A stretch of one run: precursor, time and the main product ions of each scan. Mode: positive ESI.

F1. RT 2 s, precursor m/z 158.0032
MAJOR [>25%] at m/z 158.0031.
MODERATE [5-25%] at m/z 106.9922; 125.0027; 97.0077.
MINOR [<5%] at m/z 113.9589; 113.9576.

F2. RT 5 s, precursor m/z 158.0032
MAJOR [>25%] at m/z 158.0028; 106.9921.
MODERATE [5-25%] at m/z 125.0025; 97.0079; 78.9971; 125.8499; 115.8527.
MINOR [<5%] at m/z 155.1782; 153.1249; 55.0602; 58.0205; 134.1419; 137.8299.

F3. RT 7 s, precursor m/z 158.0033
MAJOR [>25%] at m/z 158.0028.
MODERATE [5-25%] at m/z 106.9921; 125.0027; 97.0077; 78.9968; 153.1503; 124.8475; 59.0519; 156.0521; 72.0764; 104.1346.
MINOR [<5%] at m/z 101.9843; 119.9946; 92.0516; 68.0568.

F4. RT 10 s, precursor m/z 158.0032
MAJOR [>25%] at m/z 158.0027; 106.9921.
MODERATE [5-25%] at m/z 125.0026; 97.0078.
MINOR [<5%] at m/z 131.1441; 64.9362.

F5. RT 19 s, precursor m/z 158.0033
MAJOR [>25%] at m/z 158.0028; 106.9921.
MODERATE [5-25%] at m/z 97.0077; 125.0025; 78.9969; 114.1405; 80.9584; 74.9316; 125.1159; 154.0961; 146.0107.
MINOR [<5%] at m/z 78.8858; 56.9998.

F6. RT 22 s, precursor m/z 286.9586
MAJOR [>25%] at m/z 224.9660; 222.9689; 204.9313.
MODERATE [5-25%] at m/z 284.0666; 125.0002; 160.9767; 186.9926; 195.0873; 162.9737; 204.8468; 188.9899; 286.9583; 199.2344; 111.0502; 185.0305; 205.0158; 231.0181; 125.8422; 104.1430; 194.1927; 205.1851; 263.8409.

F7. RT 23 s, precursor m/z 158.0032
MAJOR [>25%] at m/z 158.0028.
MODERATE [5-25%] at m/z 106.9921; 125.0026; 97.0077; 78.9971; 58.0069; 81.9792.
MINOR [<5%] at m/z 111.9405; 94.0268; 96.9661; 93.9718; 114.9163; 83.9089; 95.8762; 58.9164.

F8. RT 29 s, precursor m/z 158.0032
MAJOR [>25%] at m/z 158.0029.
MODERATE [5-25%] at m/z 106.9920; 125.0026; 97.0078; 78.9971; 70.9719; 146.9837; 144.9590.
MINOR [<5%] at m/z 114.1117; 122.8694; 74.9320.

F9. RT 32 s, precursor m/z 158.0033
MAJOR [>25%] at m/z 158.0029.
MODERATE [5-25%] at m/z 106.9922; 125.0027; 97.0075; 146.9785; 60.9098; 75.0623; 103.0777; 113.0234; 52.0689; 96.9719; 89.8914.
MINOR [<5%] at m/z 134.9622; 98.8699; 120.9118; 120.9142; 52.9992.

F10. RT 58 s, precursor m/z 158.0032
MAJOR [>25%] at m/z 158.0028; 106.9921.
MODERATE [5-25%] at m/z 125.0025; 97.0077; 78.9971; 59.0388; 97.9120; 87.9343.
MINOR [<5%] at m/z 79.9739.

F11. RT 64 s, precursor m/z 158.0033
MAJOR [>25%] at m/z 158.0028.
MODERATE [5-25%] at m/z 106.9921; 125.0025; 97.0079; 102.8760; 136.9941; 124.0307; 98.1157; 66.0393; 72.0974.
MINOR [<5%] at m/z 141.0921; 75.9001.

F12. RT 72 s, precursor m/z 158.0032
MAJOR [>25%] at m/z 158.0027; 106.9920.
MODERATE [5-25%] at m/z 125.0027; 97.0077; 125.8414; 130.0081; 71.0161; 96.0592; 102.0307; 131.8666; 55.9071; 124.1495; 87.8760; 83.9879; 64.9114; 74.9737; 132.1261.

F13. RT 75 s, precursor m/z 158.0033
MAJOR [>25%] at m/z 158.0028; 106.9921.
MODERATE [5-25%] at m/z 125.0025; 97.0077; 78.9972; 104.9210; 70.0105; 114.1021; 91.9860; 57.0520; 84.8687.
MINOR [<5%] at m/z 67.8909; 106.9973; 54.9649; 89.1201.

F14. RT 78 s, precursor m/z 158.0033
MAJOR [>25%] at m/z 158.0028.
MODERATE [5-25%] at m/z 106.9922; 125.0026; 97.0076; 133.1399; 112.0665; 78.9973; 107.8618; 77.8944; 141.9377; 79.9707; 70.0984; 50.9385; 116.8878; 63.9784.

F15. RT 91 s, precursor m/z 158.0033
MAJOR [>25%] at m/z 158.0028; 106.9921.
MODERATE [5-25%] at m/z 125.0023; 97.0077; 78.9970; 103.9395; 130.1247; 105.0032; 89.9459; 82.9172; 152.0092; 94.0785; 52.0427.

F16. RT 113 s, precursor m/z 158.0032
MAJOR [>25%] at m/z 158.0028; 106.9919.
MODERATE [5-25%] at m/z 125.0029; 97.0077; 71.0167; 77.0412; 134.0203; 98.1114; 65.9935; 52.9250; 96.9733; 127.1534; 69.9202.

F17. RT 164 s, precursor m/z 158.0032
MAJOR [>25%] at m/z 158.0027.
MODERATE [5-25%] at m/z 125.0026; 106.9920; 78.9970; 97.0078; 147.9458; 104.1225; 125.8504; 109.0365; 99.9088; 96.0171; 104.1346.
MINOR [<5%] at m/z 51.9942.

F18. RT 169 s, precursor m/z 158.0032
MAJOR [>25%] at m/z 158.0028; 106.9921.
MODERATE [5-25%] at m/z 125.0024; 97.0078; 78.9972; 112.0826; 100.9769.

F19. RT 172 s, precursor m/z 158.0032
MAJOR [>25%] at m/z 158.0028; 106.9920.
MODERATE [5-25%] at m/z 125.0026; 97.0078; 95.8792; 116.9908; 121.1189; 51.0459.

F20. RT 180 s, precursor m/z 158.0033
MAJOR [>25%] at m/z 158.0028.
MODERATE [5-25%] at m/z 106.9919; 125.0026; 97.0077; 99.0755; 68.8959; 112.0736; 56.0700; 60.9536; 141.1868.

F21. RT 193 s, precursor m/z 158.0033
MAJOR [>25%] at m/z 158.0027.
MODERATE [5-25%] at m/z 106.9920; 125.0029; 97.0077; 73.9414; 141.1579; 78.9969.

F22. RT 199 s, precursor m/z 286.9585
MAJOR [>25%] at m/z 224.9655; 204.9149; 222.9685.
MODERATE [5-25%] at m/z 160.9765; 284.0661; 125.0000; 286.9575; 186.9922; 98.9841; 274.2444; 252.1701; 162.9740; 205.0010; 199.2458; 249.8794; 125.8504; 176.1353; 272.2770; 152.8343; 109.0556; 265.8108; 91.0339.

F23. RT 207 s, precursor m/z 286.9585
MAJOR [>25%] at m/z 224.9657; 204.9229; 222.9688.
MODERATE [5-25%] at m/z 160.9764; 125.0000; 284.0665; 186.9921; 286.9576; 205.0090; 274.2274; 252.1828; 256.8833; 228.1447; 262.7528; 238.2569; 228.0209; 81.9791; 153.9475; 125.8416; 85.9321; 195.9917; 248.8754.

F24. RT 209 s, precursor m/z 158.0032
MAJOR [>25%] at m/z 158.0028.
MODERATE [5-25%] at m/z 106.9921; 125.0025; 97.0075; 83.8741; 139.0991; 86.8763.

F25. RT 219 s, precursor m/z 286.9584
MAJOR [>25%] at m/z 224.9656; 222.9684; 204.9190.
MODERATE [5-25%] at m/z 124.9997; 160.9765; 284.0665; 286.9567; 186.9926; 162.9735; 249.8757; 205.0051; 188.9889; 274.2408; 125.8484; 258.2331; 208.1710; 115.1171.
MINOR [<5%] at m/z 79.0947; 212.1138; 162.9198; 148.0573; 142.0245.

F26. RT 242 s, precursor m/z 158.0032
MAJOR [>25%] at m/z 158.0027.
MODERATE [5-25%] at m/z 106.9920; 125.0026; 125.8421; 126.8276; 118.1528; 111.1037; 124.0941; 125.0155; 77.9763; 128.8510; 56.9600.

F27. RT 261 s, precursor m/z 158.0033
MAJOR [>25%] at m/z 158.0029.
MODERATE [5-25%] at m/z 106.9919; 97.0078; 125.0025; 109.0623; 121.0687; 143.1694; 133.8620; 149.1334; 76.0948; 148.1588; 95.0510; 65.9825; 139.0232.

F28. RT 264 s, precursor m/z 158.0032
MAJOR [>25%] at m/z 158.0028.
MODERATE [5-25%] at m/z 106.9920; 125.0024; 97.0076; 53.8972; 64.0630; 119.9993; 60.9225; 67.0368; 63.9114; 60.0683.

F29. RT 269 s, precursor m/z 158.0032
MAJOR [>25%] at m/z 158.0028; 106.9920.
MODERATE [5-25%] at m/z 125.0023; 97.0077; 80.9333; 100.9438; 58.9817; 144.0769; 111.1148; 123.9337; 111.9473; 58.9996; 125.8470; 55.0099.

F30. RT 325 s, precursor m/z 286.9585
MAJOR [>25%] at m/z 224.9656; 222.9685; 204.9167.
MODERATE [5-25%] at m/z 284.0666; 186.9923; 160.9765; 124.9998; 204.8992; 286.9583; 249.8794; 162.9737; 205.0027; 188.9897; 271.0085; 204.9352; 71.0165; 216.9415; 114.0966; 204.9064; 209.9668; 74.0322; 253.9126.

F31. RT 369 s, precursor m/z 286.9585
MAJOR [>25%] at m/z 224.9664; 204.9080; 222.9692; 125.0003.
MODERATE [5-25%] at m/z 284.0674; 160.9765; 186.9926; 162.9737; 286.9587; 252.2169; 254.9661; 198.1101; 115.9940; 165.0716; 274.9996; 165.8769; 284.6854; 148.0737; 134.0383; 203.8750.
MINOR [<5%] at m/z 99.0240.

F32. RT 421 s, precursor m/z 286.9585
MAJOR [>25%] at m/z 224.9658; 222.9686; 204.9148.
MODERATE [5-25%] at m/z 125.0000; 284.0668; 160.9762; 186.9922; 286.9581; 205.0003; 274.2690; 125.8600; 204.8296; 249.9001; 253.9394; 262.3293; 269.7466; 133.9827; 143.8202; 133.1090; 88.0202; 177.9650; 91.8600.

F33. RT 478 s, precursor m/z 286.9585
MAJOR [>25%] at m/z 224.9657; 204.9048; 222.9687.
MODERATE [5-25%] at m/z 284.0667; 124.9998; 160.9766; 186.9919; 195.0877; 286.9584; 249.8765; 284.8916; 199.8559; 118.0943; 227.1347; 106.1049; 238.2830.

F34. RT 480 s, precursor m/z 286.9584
MAJOR [>25%] at m/z 224.9656; 204.9043; 222.9685.
MODERATE [5-25%] at m/z 124.9997; 284.0662; 160.9765; 186.9921; 286.9583; 252.1952; 162.9734; 249.8782; 204.8185; 204.9893; 274.9174; 188.9889; 206.8895; 155.8738; 152.8950; 216.1710; 165.9008; 97.0434; 102.9723.

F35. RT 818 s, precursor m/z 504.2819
MAJOR [>25%] at m/z 468.2611; 320.1361; 360.1672.
MODERATE [5-25%] at m/z 288.1100; 302.1256; 342.1574; 204.8876; 391.2843; 306.1205; 284.0674.
MINOR [<5%] at m/z 450.2487; 418.4481; 204.9724; 414.2165; 204.8024; 274.2214; 472.3912; 252.1630; 379.2272; 302.3623; 487.8177; 143.1885.

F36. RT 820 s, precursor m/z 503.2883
MAJOR [>25%] at m/z 467.2663; 319.1416; 359.1729; 318.1383; 204.8855.
MODERATE [5-25%] at m/z 358.1696; 284.0652; 301.1308; 341.1636; 286.1124; 204.8762; 287.1161; 300.1270; 418.4247; 449.2557; 472.3628; 305.1255; 204.9709; 252.1773; 331.1892; 279.1034; 417.3281.

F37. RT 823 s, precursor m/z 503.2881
MAJOR [>25%] at m/z 467.2682; 319.1424; 359.1740; 318.1393; 391.2843; 204.8859.
MODERATE [5-25%] at m/z 284.0675; 358.1708; 287.1164; 204.8768; 301.1329; 341.1638; 300.1279; 286.1133; 472.4091; 373.2579; 335.0031; 319.0065; 207.0792; 259.3143; 138.0923; 481.7428.

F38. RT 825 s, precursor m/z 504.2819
MAJOR [>25%] at m/z 468.2596; 320.1351; 360.1664.
MODERATE [5-25%] at m/z 288.1089; 204.8836; 302.1248; 342.1557; 391.2842; 284.0654; 306.1194; 450.2484.
MINOR [<5%] at m/z 418.4326; 472.3698; 414.2151; 319.1396; 199.2480; 396.1989; 457.8538; 163.0154; 374.1201; 287.9559; 392.2726.

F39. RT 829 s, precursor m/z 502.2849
MAJOR [>25%] at m/z 466.2628; 318.1381; 358.1696; 204.8794.
MODERATE [5-25%] at m/z 286.1118; 300.1272; 340.1598; 284.0670; 389.4646; 472.3913; 204.8699; 304.1217; 204.8918; 373.2438; 410.2615; 418.4467.
MINOR [<5%] at m/z 468.5110; 435.2969; 379.0303; 231.0515; 388.2257; 165.0656.

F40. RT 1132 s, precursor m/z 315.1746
MAJOR [>25%] at m/z 117.0699; 204.8727; 193.1010.
MODERATE [5-25%] at m/z 284.0663; 204.8620; 274.2437; 204.7870; 249.8801; 199.2336.
MINOR [<5%] at m/z 268.3290; 199.2393; 260.8054; 308.6971; 81.0417; 251.1759; 192.0954; 118.8971; 253.0888.

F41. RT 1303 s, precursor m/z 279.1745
MAJOR [>25%] at m/z 133.0648; 204.8669.
MODERATE [5-25%] at m/z 149.0234; 204.9519; 204.7820; 279.1731; 252.1710; 260.7306.
MINOR [<5%] at m/z 187.7928; 117.0827; 222.7850; 100.9136; 192.7833; 135.0479; 98.0571; 94.8841; 162.1499; 125.9869; 143.1241.

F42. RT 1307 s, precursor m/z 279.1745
MAJOR [>25%] at m/z 133.0648.
MODERATE [5-25%] at m/z 204.8662; 149.0231; 279.1743; 249.8718; 173.0954.
MINOR [<5%] at m/z 204.9510; 204.7814; 252.1622; 209.9640; 185.2219; 210.0825; 270.7967; 274.2339; 258.3015; 238.0188; 127.8954; 238.7657; 114.0273; 164.0887; 199.0468; 272.1286.

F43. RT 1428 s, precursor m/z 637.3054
MAJOR [>25%] at m/z 581.2415; 204.8644.
MODERATE [5-25%] at m/z 525.1792; 391.2839; 284.0663; 389.4767; 204.9488; 389.4531; 329.2558; 249.8753; 274.2399; 472.4202; 491.2396.
MINOR [<5%] at m/z 204.7781; 252.0857; 207.0013; 324.0344; 204.7562; 182.0531.

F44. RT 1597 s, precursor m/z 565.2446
MAJOR [>25%] at m/z 503.2431; 521.2534; 204.8661.
MODERATE [5-25%] at m/z 284.0671; 389.4365; 565.2476; 391.2831; 477.2642; 204.7807; 537.2463; 537.4374; 204.9511; 258.2126; 554.2388; 274.2038; 165.8751; 320.8864; 334.9668; 214.9810; 228.1551; 504.9660; 451.9459.

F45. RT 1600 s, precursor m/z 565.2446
MAJOR [>25%] at m/z 503.2432; 521.2537; 204.8590.
MODERATE [5-25%] at m/z 284.0671; 565.2438; 389.4792; 391.2832; 537.2509; 477.2656; 329.3140; 472.3827; 537.4608; 373.2390; 492.2132.
MINOR [<5%] at m/z 252.1324; 505.3329; 199.2148; 266.9961; 542.5666; 418.4414; 560.3774; 396.0732.

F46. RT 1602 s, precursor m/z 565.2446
MAJOR [>25%] at m/z 503.2432; 521.2536; 204.8579.
MODERATE [5-25%] at m/z 284.0665; 565.2427; 391.2838; 389.4461; 477.2628; 274.1908; 373.2015; 418.3995; 389.4707; 336.3099; 252.1296; 537.2480; 302.2938; 204.9424.
MINOR [<5%] at m/z 204.7730; 508.0331; 492.2159; 537.4097; 203.1718.

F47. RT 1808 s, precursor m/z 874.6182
MAJOR [>25%] at m/z 284.0663; 645.4839; 472.3871; 840.8967; 252.1406; 715.5669; 592.6752; 296.0632; 456.5337.

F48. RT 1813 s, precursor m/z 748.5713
MAJOR [>25%] at m/z 748.5692; 204.8575.
MODERATE [5-25%] at m/z 284.0668; 645.4487; 204.9428; 472.4379; 204.8479; 418.4860; 523.8148; 435.9442; 204.7722; 562.5052; 420.1472; 721.7865; 548.4474; 497.1907; 264.7372; 409.7429; 261.7202; 436.9489.
MINOR [<5%] at m/z 696.8582; 240.0677.

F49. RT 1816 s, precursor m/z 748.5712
MAJOR [>25%] at m/z 748.5703; 204.8565.
MODERATE [5-25%] at m/z 284.0662; 645.4573; 199.2166; 391.2846; 730.8715; 373.2743; 258.2414; 321.1934; 252.1336; 527.1971; 249.8792; 418.4860; 199.1778; 264.2737; 712.0499; 204.7723; 496.6823; 315.2468; 589.7463; 651.2952.

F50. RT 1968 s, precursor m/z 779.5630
MAJOR [>25%] at m/z 779.5626; 204.8657; 284.0669.
MODERATE [5-25%] at m/z 204.8770; 645.3701; 204.7807; 418.4581; 274.2284; 249.8639; 373.2539; 472.3987; 204.8563; 608.4806; 312.3063; 302.3350; 215.0690; 360.7151; 209.8885; 292.2781; 551.3305; 296.7941; 561.9855.

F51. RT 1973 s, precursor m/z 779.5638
MAJOR [>25%] at m/z 779.5623; 204.8610.
MODERATE [5-25%] at m/z 284.0665; 645.3633; 389.4611; 472.3716; 523.3203; 537.4529; 204.8519; 249.8496; 302.3203; 373.2372; 581.1789; 204.9461; 418.4332; 462.7545; 494.1339; 732.7432; 258.2252; 204.7760; 283.8842; 272.9631.

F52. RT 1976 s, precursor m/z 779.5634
MAJOR [>25%] at m/z 779.5616; 204.8611.
MODERATE [5-25%] at m/z 284.0666; 645.3442; 497.3080; 204.8515; 204.8728; 373.2447; 329.2582; 472.3906; 259.9656; 546.4326; 456.7882; 252.0887; 591.4203; 416.1657; 647.2996; 249.8557; 656.6314; 696.8696; 295.0960.
MINOR [<5%] at m/z 215.1189.

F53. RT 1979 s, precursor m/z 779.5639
MAJOR [>25%] at m/z 779.5614; 204.8618.
MODERATE [5-25%] at m/z 284.0659; 204.8522; 645.3406; 616.9597; 418.4213; 258.3115; 204.8802; 497.3030; 472.3617; 204.9466; 480.4288; 312.7313; 710.8033; 249.8428; 408.3432; 632.6142; 237.9928; 448.5299; 764.6931; 219.2013.

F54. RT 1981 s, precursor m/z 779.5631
MAJOR [>25%] at m/z 779.5623; 204.8600.
MODERATE [5-25%] at m/z 284.0663; 389.4796; 204.8504; 645.3118; 497.3062; 204.8713; 732.9727; 271.9720; 761.4482; 371.3073; 715.5469; 203.0874; 204.7756; 466.2415; 334.9694; 581.0370; 529.5521; 252.0745; 445.2407; 220.1552.

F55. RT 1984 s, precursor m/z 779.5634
MAJOR [>25%] at m/z 779.5615; 204.8646.
MODERATE [5-25%] at m/z 284.0667; 497.3094; 204.8555; 252.0758; 645.3109; 418.4626; 302.3398; 537.4956; 204.9504; 274.2326; 373.2598; 617.0192; 211.0828; 484.5172; 204.8847; 502.1664; 750.9405; 540.3500; 489.5434; 366.0541.

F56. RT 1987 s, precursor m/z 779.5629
MAJOR [>25%] at m/z 779.5622; 204.8639.
MODERATE [5-25%] at m/z 284.0666; 497.3044; 204.8547; 418.4563; 373.2505; 645.3138; 472.3975; 617.0063; 442.7402; 258.2448; 302.3354; 389.4250; 204.7776; 204.9494; 646.7528; 696.2209; 204.8782; 534.2475; 489.8644; 330.7991.

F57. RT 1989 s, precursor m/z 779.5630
MAJOR [>25%] at m/z 779.5627; 204.8625.
MODERATE [5-25%] at m/z 284.0672; 497.3086; 645.2898; 472.4155; 715.6062; 329.2307; 274.2372; 204.7782; 373.2675; 252.0672; 634.3255; 258.3252; 732.2452; 709.5737; 635.9422; 594.4456; 225.1245; 561.4823.
MINOR [<5%] at m/z 266.2270; 514.4900.

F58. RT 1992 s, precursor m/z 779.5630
MAJOR [>25%] at m/z 779.5623; 204.8634.
MODERATE [5-25%] at m/z 284.0664; 645.2875; 537.4668; 389.4786; 204.8539; 527.8703; 497.3090; 732.4606; 418.4374; 401.6538; 328.8102; 472.3777; 227.9151; 364.8214; 352.0991; 302.3193; 523.3133; 683.8896; 733.0465.
MINOR [<5%] at m/z 331.3058.

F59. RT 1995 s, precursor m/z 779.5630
MAJOR [>25%] at m/z 779.5615; 204.8650.
MODERATE [5-25%] at m/z 284.0662; 497.3087; 418.4837; 472.4301; 645.2959; 617.0532; 204.8553; 389.4642; 732.1913; 329.2344.
MINOR [<5%] at m/z 479.2607; 660.0456; 523.3200; 605.1875; 733.8948; 204.8895; 645.5228; 576.8374; 335.0240; 360.8020.

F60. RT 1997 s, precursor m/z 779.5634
MAJOR [>25%] at m/z 779.5625; 204.8629.
MODERATE [5-25%] at m/z 497.3079; 284.0665; 537.4746; 472.3916; 274.2221; 252.0899; 334.9894.
MINOR [<5%] at m/z 204.8548; 373.2454; 258.3054; 448.1684; 385.1031; 508.2989; 655.7056; 204.8412; 645.3347; 249.8583; 297.7521; 523.3314; 616.9859.

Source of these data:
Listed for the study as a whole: microalgae, Cladophora, Ascophyllum nodosum, Saccorhiza polyschides
Instrument: LTQ Orbitrap
Strain: CCAP 946-6
Material: microalgal culture extract
Extract: ethyl acetate
Study: Exploring the Chemical Space of Seaweeds and Microalgae Using Comparative Metabolomics
